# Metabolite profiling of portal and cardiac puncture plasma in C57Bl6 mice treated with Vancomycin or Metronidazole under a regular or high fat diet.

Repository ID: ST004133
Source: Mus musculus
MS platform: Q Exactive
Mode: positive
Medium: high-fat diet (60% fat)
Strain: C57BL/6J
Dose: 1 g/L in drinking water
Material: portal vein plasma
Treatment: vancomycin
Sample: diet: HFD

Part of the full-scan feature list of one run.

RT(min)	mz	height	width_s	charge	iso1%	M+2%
6.75	84.395	5.1e6	1	-	-	-
6.75	758.562	2.9e8	5	1	48	-
6.75	84.393	3.6e6	2	-	-	-
6.76	84.283	1.1e7	4	-	-	-
6.76	84.282	7.9e6	5	-	-	-
6.76	84.395	4.8e6	2	-	-	-
6.77	400.339	3.8e6	3	1	31	5
6.78	762.587	1.2e7	6	1	34	11
6.78	732.548	8.8e6	3	1	43	-
6.78	79.021	8.2e6	5	-	-	-
6.78	746.599	4.4e6	3	1	43	13
6.79	734.563	3.1e7	3	1	44	11
6.79	166.085	3.3e6	1	-	-	-
6.82	74.096	8.8e6	5	-	-	-
6.82	166.085	3.8e7	1	1	9	-
6.83	120.080	1.0e7	2	1	6	-
6.84	166.085	5.8e7	3	1	10	-
6.84	120.080	1.2e7	2	1	9	-
6.85	173.129	3.2e6	2	-	-	-
6.86	79.021	8.4e6	1	-	-	-
6.86	128.130	4.9e6	2	1	8	-
6.86	174.135	3.5e7	3	1	9	-
6.87	79.021	8.3e6	2	-	-	-
6.88	74.096	1.1e7	2	-	-	-
6.88	128.130	3.8e6	2	-	-	-
6.89	347.147	4.2e6	3	1	20	3
6.89	74.096	1.1e7	1	-	-	-
6.91	74.096	1.2e7	6	-	-	-
6.92	171.148	5.1e7	1	-	-	-
6.93	79.021	8.2e6	5	-	-	-
6.97	182.080	1.3e7	4	1	10	-
6.97	171.148	4.9e8	3	1	10	-
6.97	193.130	1.0e8	5	1	9	-
6.97	341.288	4.9e6	3	1	19	23
6.97	72.080	3.6e6	2	1	5	-
6.97	363.270	2.6e7	5	1	18	3
6.97	172.146	3.4e6	3	1	8	-
7.01	74.096	1.2e7	1	-	-	-
7.03	74.096	1.3e7	2	-	-	-
7.04	74.096	1.4e7	2	-	-	-
7.06	86.096	6.5e6	1	-	-	-
7.07	79.021	7.3e6	3	-	-	-
7.09	132.101	7.8e7	3	1	7	-
7.09	86.096	1.3e7	3	1	5	-
7.09	176.065	3.7e6	3	1	6	-
7.11	74.096	1.7e7	1	1	0	-
7.12	74.096	2.0e7	2	1	0	-
7.14	74.096	1.9e7	4	1	5	-
7.15	79.021	6.8e6	4	-	-	-
7.15	785.646	6.8e6	5	1	49	-
7.17	150.057	1.1e7	2	1	6	5
7.18	284.242	5.9e6	3	1	14	1
7.19	86.096	6.0e6	1	-	-	-
7.21	86.096	9.5e6	1	1	5	-
7.21	787.661	5.8e6	7	1	49	13
7.22	86.096	1.0e7	2	1	5	-
7.22	79.021	6.4e6	4	-	-	-
7.22	132.101	5.1e7	3	1	7	-
7.24	79.021	6.5e6	3	-	-	-
7.24	731.600	4.6e6	4	1	44	12
7.24	133.104	3.3e6	3	1	3	-
7.27	74.096	1.0e7	3	-	-	-
7.31	703.568	3.4e7	4	1	43	11
7.31	701.553	5.7e6	4	1	43	-
7.33	74.096	1.0e7	1	-	-	-
7.34	74.096	1.0e7	1	-	-	-
7.34	79.021	6.3e6	1	-	-	-
7.35	79.021	6.2e6	6	-	-	-
7.36	725.550	4.7e6	7	1	41	-
7.38	158.963	7.1e7	2	-	-	-
7.39	90.976	1.1e8	2	-	-	-
7.39	226.946	4.6e6	2	-	-	-
7.40	362.923	4.4e7	6	1	6	2
7.40	430.911	4.3e7	6	1	7	2
7.40	498.898	2.3e7	6	1	8	-
7.40	294.936	2.3e7	6	1	5	-
7.40	702.857	1.2e7	6	1	10	-
7.40	634.871	1.2e7	6	1	12	5
7.40	770.843	8.1e6	6	-	-	-
7.42	226.950	2.7e8	6	1	3	1
7.42	90.976	1.2e8	5	1	1	-
7.42	158.963	7.5e7	4	-	-	-
7.42	566.884	1.5e7	6	1	10	-
7.47	74.096	9.1e6	3	-	-	-
7.48	90.976	4.2e7	2	-	-	-
7.49	74.096	1.2e7	2	-	-	-
7.49	79.021	5.8e6	4	-	-	-
7.51	74.096	1.2e7	6	-	-	-
7.52	298.023	5.3e6	3	1	7	1
7.52	162.049	1.9e7	3	1	6	-
7.54	118.086	4.2e7	3	1	6	-
7.54	72.080	6.4e6	3	1	5	-
7.55	170.099	4.9e6	4	1	5	1
7.55	126.136	2.1e7	3	1	5	1
7.55	79.021	6.1e6	9	-	-	-
7.55	80.131	3.9e6	3	1	5	-
7.57	104.106	9.6e6	1	-	-	-
7.58	90.976	4.3e6	3	-	-	-
7.59	74.096	1.2e7	1	1	5	-
7.59	358.206	4.2e7	4	1	15	2
7.59	104.106	1.3e7	3	-	-	-
7.59	568.336	8.0e6	4	1	32	-
7.59	380.188	3.4e6	4	1	15	3
7.61	546.351	4.0e6	4	1	30	-
7.62	552.400	3.5e6	3	1	30	5
7.63	566.318	3.7e6	3	1	30	-
7.64	544.337	2.1e7	3	1	32	-
7.64	74.096	1.1e7	3	-	-	-
7.65	79.021	5.8e6	3	-	-	-
7.65	522.353	1.5e7	3	1	28	-
7.69	274.871	7.0e6	5	1	3	22
7.69	74.096	5.9e6	1	-	-	-
7.70	542.729	3.6e6	3	1	11	52
7.70	122.924	7.2e7	4	1	1	16
7.70	290.845	3.1e7	3	1	3	28
7.70	206.885	2.8e7	3	1	2	20
7.70	104.106	2.5e7	6	1	6	-
7.70	458.767	4.1e6	3	1	7	41
7.70	606.292	3.8e6	4	1	32	8
7.72	562.323	5.7e7	4	1	30	8
7.72	646.283	6.0e6	3	1	30	16
7.72	524.368	9.0e7	5	1	29	-
7.74	74.096	4.9e6	3	-	-	-
7.74	526.374	4.6e6	5	-	-	-
7.75	582.291	1.4e7	4	1	31	6
7.75	546.351	4.4e6	4	1	28	-
7.75	544.337	3.1e7	4	1	31	-
7.77	148.060	9.0e6	3	1	5	1
7.77	120.065	7.3e6	3	1	6	-
7.77	522.353	5.4e7	3	1	29	-
7.77	560.307	1.8e7	3	1	29	-
7.78	510.353	4.2e6	4	1	28	5
7.79	74.096	7.7e6	3	-	-	-
7.81	558.291	1.8e7	4	1	28	-
7.82	520.337	1.4e8	4	1	29	-
7.82	542.319	7.8e6	4	1	30	-
7.82	79.021	5.0e6	1	-	-	-
7.83	106.049	4.9e6	2	1	3	-
7.84	522.343	5.3e6	2	1	11	-
7.84	496.337	2.8e8	4	1	27	5
7.84	534.293	2.3e7	5	1	26	7
7.85	518.319	1.8e7	5	1	25	-
7.85	104.106	4.7e6	1	-	-	-
7.87	74.096	9.0e6	5	-	-	-
7.88	79.021	5.5e6	3	-	-	-
7.89	104.106	9.2e6	3	-	-	-
7.90	494.321	6.6e6	5	1	24	-
7.90	90.054	4.6e6	1	-	-	-
7.92	90.054	1.7e7	1	1	3	-
7.92	79.021	5.4e6	2	-	-	-
7.93	74.096	1.0e7	3	-	-	-
7.94	79.021	5.6e6	6	-	-	-
7.95	90.054	3.3e7	2	1	3	-
7.95	134.018	4.4e6	3	1	3	-
7.95	482.358	3.3e6	3	1	26	4
7.97	90.054	3.2e7	2	1	4	-
7.98	74.096	1.1e7	1	-	-	-
8.00	74.096	1.1e7	1	-	-	-
8.01	74.096	1.1e7	1	-	-	-
8.01	79.021	5.8e6	1	-	-	-
8.03	79.021	5.5e6	3	-	-	-
8.04	132.065	4.8e6	4	1	7	1
8.06	232.153	1.3e7	4	1	11	-
8.06	133.060	5.5e6	2	-	-	-
8.06	79.021	5.3e6	3	-	-	-
8.07	74.096	1.1e7	5	-	-	-
8.08	133.060	6.7e6	2	1	5	1
8.09	76.039	5.6e6	3	1	3	1
8.09	130.086	7.3e6	2	1	6	-
8.10	76.039	3.8e6	2	-	-	-
8.13	76.075	4.8e6	2	-	-	-
8.14	74.096	1.1e7	7	-	-	-
8.14	147.076	8.6e6	1	-	-	-
8.14	76.075	7.2e6	1	-	-	-
8.15	151.143	3.9e6	3	1	6	-
8.16	76.075	8.3e6	2	1	3	-
8.19	169.057	5.2e7	4	-	-	-
8.19	185.031	3.1e7	4	1	5	7
8.19	152.031	4.0e6	4	-	-	-
8.20	148.079	8.4e6	3	1	2	-
8.20	117.073	3.3e6	1	-	-	-
8.20	147.076	1.5e8	4	1	0	1
8.20	130.049	5.5e7	4	1	0	1
8.20	151.047	4.7e6	4	1	5	-
8.21	290.158	3.6e6	3	1	16	2
8.22	74.096	1.0e7	3	-	-	-
8.23	116.070	1.3e8	3	1	5	-
8.23	79.021	6.1e6	10	1	3	5
8.23	70.065	4.1e6	2	1	4	-
8.25	360.135	4.2e6	3	1	19	4
8.26	104.106	2.5e7	1	1	2	-
8.27	74.096	1.0e7	1	-	-	-
8.28	105.110	8.9e6	1	-	-	-
8.28	137.070	1.3e7	3	1	7	-
8.31	74.096	6.8e6	2	-	-	-
8.32	104.106	4.9e8	3	1	6	-
8.36	104.106	3.9e8	2	-	-	-
8.36	74.096	9.9e6	3	-	-	-
8.37	218.137	6.0e6	3	1	11	1
8.38	74.096	1.0e7	1	-	-	-
